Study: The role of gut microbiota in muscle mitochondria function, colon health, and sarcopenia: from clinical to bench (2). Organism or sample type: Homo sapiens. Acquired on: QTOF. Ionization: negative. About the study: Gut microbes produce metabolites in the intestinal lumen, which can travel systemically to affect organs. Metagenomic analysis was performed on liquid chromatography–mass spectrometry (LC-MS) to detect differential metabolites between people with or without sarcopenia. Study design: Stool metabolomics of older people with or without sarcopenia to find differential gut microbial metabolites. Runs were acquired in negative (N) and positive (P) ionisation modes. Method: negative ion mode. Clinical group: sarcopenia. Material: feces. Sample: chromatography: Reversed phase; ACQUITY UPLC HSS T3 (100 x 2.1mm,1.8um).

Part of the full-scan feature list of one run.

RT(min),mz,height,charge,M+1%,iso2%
6.25,565.283,2.7e2,-,-,-
6.26,313.143,1.1e3,-,-,-
6.26,399.221,8.2e2,-,-,-
6.26,376.139,6.5e2,-,-,-
6.26,611.342,5.0e2,-,-,-
6.26,983.990,3.8e2,-,-,-
6.26,513.289,2.8e2,-,-,-
6.27,482.133,5.3e2,-,-,-
6.27,573.343,3.5e2,-,-,-
6.28,419.138,1.3e3,-,-,-
6.29,508.128,9.7e2,1,34,-
6.29,424.051,8.1e2,-,-,-
6.29,841.298,5.1e2,-,-,-
6.29,481.109,5.1e2,-,-,-
6.30,865.295,1.4e3,1,52,63
6.30,187.064,1.3e3,-,-,-
6.30,157.054,1.3e3,-,-,-
6.30,583.992,1.1e3,1,31,-
6.30,195.082,7.2e2,-,-,-
6.30,393.148,6.1e2,-,-,-
6.30,327.126,4.6e2,-,-,-
6.30,159.050,3.8e2,-,-,-
6.31,337.129,9.2e2,-,-,-
6.31,581.995,9.0e2,-,-,-
6.31,363.137,7.0e2,-,-,-
6.31,503.156,6.9e2,-,-,-
6.31,541.098,6.7e2,-,-,-
6.31,523.078,5.3e2,-,-,-
6.31,365.139,4.8e2,-,-,-
6.31,189.061,4.5e2,-,-,-
6.31,110.984,3.2e2,-,-,-
6.31,548.016,2.9e2,-,-,-
6.32,539.088,8.7e2,-,-,-
6.32,129.004,4.8e2,-,-,-
6.32,156.046,4.6e2,-,-,-
6.33,479.112,8.2e2,-,-,-
6.33,925.395,5.5e2,2,102,-
6.33,477.284,9.5e2,1,37,-
6.33,944.386,3.4e2,-,-,-
6.34,415.215,1.2e3,-,-,-
6.34,943.384,3.5e2,-,-,-
6.35,451.268,4.7e2,-,-,-
6.35,433.117,3.7e2,-,-,-
6.36,449.194,5.1e2,-,-,-
6.36,467.210,3.5e2,-,-,-
6.37,393.193,7.7e2,-,-,-
6.37,141.868,5.8e2,-,-,-
6.37,594.335,2.9e2,-,-,-
6.38,675.322,6.7e2,2,72,-
6.38,415.268,4.3e2,-,-,-
6.38,524.340,3.6e2,-,-,-
6.38,493.314,8.0e2,-,-,-
6.38,463.269,7.8e2,-,-,-
6.38,526.301,6.1e2,-,-,-
6.38,554.322,4.9e2,-,-,-
6.38,693.309,4.2e2,-,-,-
6.38,513.340,3.9e2,-,-,-
6.38,198.907,3.0e2,-,-,-
6.38,325.201,2.8e2,-,-,-
6.39,499.286,4.0e2,-,-,-
6.39,511.274,3.5e2,-,-,-
6.39,203.832,3.2e2,-,-,-
6.39,393.227,3.2e2,-,-,-
6.40,463.305,1.4e3,1,36,-
6.40,201.834,5.3e2,-,-,-
6.40,469.313,3.7e2,-,-,-
6.40,427.232,3.4e2,-,-,-
6.41,327.217,4.7e2,-,-,-
6.41,469.225,4.5e2,-,-,-
6.41,529.282,4.3e2,-,-,-
6.41,285.207,4.0e2,-,-,-
6.41,241.144,3.5e2,-,-,-
6.41,423.273,3.4e2,-,-,-
6.41,525.297,3.2e2,-,-,-
6.41,222.830,3.1e2,-,-,-
6.42,554.368,1.2e3,-,-,-
6.42,343.212,6.0e2,-,-,-
6.42,479.264,4.9e2,-,-,-
6.42,529.337,4.3e2,-,-,-
6.42,117.020,3.3e2,-,-,-
6.42,551.393,8.7e2,-,-,-
6.42,527.349,5.9e2,-,-,-
6.43,146.966,9.3e2,-,-,-
6.43,453.284,3.7e2,-,-,-
6.43,427.268,3.3e2,-,-,-
6.44,225.926,1.1e3,-,-,-
6.44,844.370,1.0e3,2,90,-
6.44,243.899,6.8e2,-,-,-
6.44,862.359,5.6e2,2,100,-
6.44,371.243,4.1e2,-,-,-
6.44,113.989,3.6e2,-,-,-
6.44,170.886,3.1e2,-,-,-
6.45,263.129,7.9e2,-,-,-
6.45,537.338,3.8e2,-,-,-
6.45,409.222,3.8e2,-,-,-
6.45,393.276,3.4e2,-,-,-
6.45,443.299,2.9e2,-,-,-
6.46,209.949,1.4e3,-,-,-
6.46,375.183,8.8e2,-,-,-
6.46,512.324,6.9e2,-,-,-
6.46,571.330,4.5e2,-,-,-
6.47,509.346,1.1e3,1,31,-
6.47,485.305,1.0e3,1,31,-
6.47,141.128,7.2e2,-,-,-
6.47,373.168,4.9e2,-,-,-
6.47,325.201,4.1e2,-,-,-
6.47,441.284,1.2e3,-,-,-
6.47,467.273,5.8e2,-,-,-
6.47,413.200,3.8e2,-,-,-
6.47,416.194,3.3e2,-,-,-
6.47,529.334,3.2e2,-,-,-
6.48,469.281,4.7e2,-,-,-
6.48,439.146,3.8e2,-,-,-
6.48,355.211,3.4e2,-,-,-
6.48,504.278,2.9e2,-,-,-
6.48,559.274,2.7e2,-,-,-
6.49,573.344,5.7e2,-,-,-
6.49,469.226,4.4e2,-,-,-
6.49,393.228,3.8e2,-,-,-
6.49,529.282,3.6e2,-,-,-
6.49,173.013,3.4e2,-,-,-
6.49,511.271,3.1e2,-,-,-
6.49,494.317,2.9e2,-,-,-
6.50,365.196,1.0e3,-,-,-
6.50,437.148,8.6e2,-,-,-
6.50,392.227,3.8e2,-,-,-
6.51,329.232,1.0e3,-,-,-
6.51,143.866,4.7e2,-,-,-
6.51,197.904,4.6e2,-,-,-
6.51,399.237,3.5e2,-,-,-
6.51,435.282,3.3e2,-,-,-
6.51,216.880,3.0e2,-,-,-
6.52,407.279,5.2e2,-,-,-
6.52,491.300,4.0e2,-,-,-
6.52,442.288,3.5e2,-,-,-
6.52,513.334,3.0e2,-,-,-
6.52,520.909,2.8e2,-,-,-
6.52,178.834,5.2e2,-,-,-
6.52,405.263,5.2e2,-,-,-
6.52,435.238,4.7e2,-,-,-
6.53,565.282,5.6e2,-,-,-
6.53,425.253,3.9e2,-,-,-
6.53,377.196,3.7e2,-,-,-
6.53,223.839,3.6e2,-,-,-
6.54,192.958,6.8e2,-,-,-
6.54,485.222,5.8e2,-,-,-
6.54,449.289,4.4e2,-,-,-
6.54,512.283,3.2e2,-,-,-
6.54,201.111,3.1e2,-,-,-
6.55,291.160,1.5e3,-,-,-
6.55,202.153,5.9e2,-,-,-
6.55,327.217,4.4e2,-,-,-
6.55,495.297,3.0e2,-,-,-
6.56,315.181,7.1e2,-,-,-
6.56,493.306,6.7e2,-,-,-
6.56,457.279,6.0e2,-,-,-
6.56,369.174,5.2e2,-,-,-
6.56,316.636,3.4e2,-,-,-
6.57,227.129,9.7e2,-,-,-
6.57,351.217,4.6e2,-,-,-
6.57,345.169,4.5e2,-,-,-
6.57,201.025,4.1e2,-,-,-
6.57,153.128,3.5e2,-,-,-
6.57,555.346,3.0e2,-,-,-
6.57,510.311,2.9e2,-,-,-
6.57,197.118,8.2e2,-,-,-
6.57,449.054,5.4e2,-,-,-
6.57,550.317,5.4e2,-,-,-
6.57,195.933,5.1e2,-,-,-
6.57,423.237,3.5e2,-,-,-
6.57,193.816,3.2e2,-,-,-
6.58,392.171,1.1e3,-,-,-
6.58,418.212,7.2e2,-,-,-
6.58,421.231,5.8e2,-,-,-
6.58,404.275,4.8e2,-,-,-
6.58,401.302,4.8e2,-,-,-
6.58,456.204,4.1e2,-,-,-
6.59,420.228,1.3e3,-,-,-
6.59,455.167,6.6e2,-,-,-
6.59,523.236,6.5e2,-,-,-
6.59,389.128,6.3e2,-,-,-
6.59,421.257,5.4e2,-,-,-
6.59,455.101,5.4e2,-,-,-
6.59,483.224,5.0e2,-,-,-
6.59,425.254,3.1e2,-,-,-
6.60,367.211,5.6e2,-,-,-
6.60,515.302,3.6e2,-,-,-
6.61,103.977,3.2e2,-,-,-
6.61,321.206,3.2e2,-,-,-
6.61,363.941,3.2e2,-,-,-
6.61,155.865,3.1e2,-,-,-
6.61,530.294,2.8e2,-,-,-
6.62,555.080,4.7e2,-,-,-
6.62,595.974,1.2e3,-,-,-
6.62,549.125,1.0e3,1,36,41
6.62,473.088,5.5e2,-,-,-
6.62,559.997,3.5e2,-,-,-
6.63,113.999,1.1e3,-,-,-
6.63,909.221,9.8e2,1,43,81
6.63,538.068,5.4e2,-,-,-
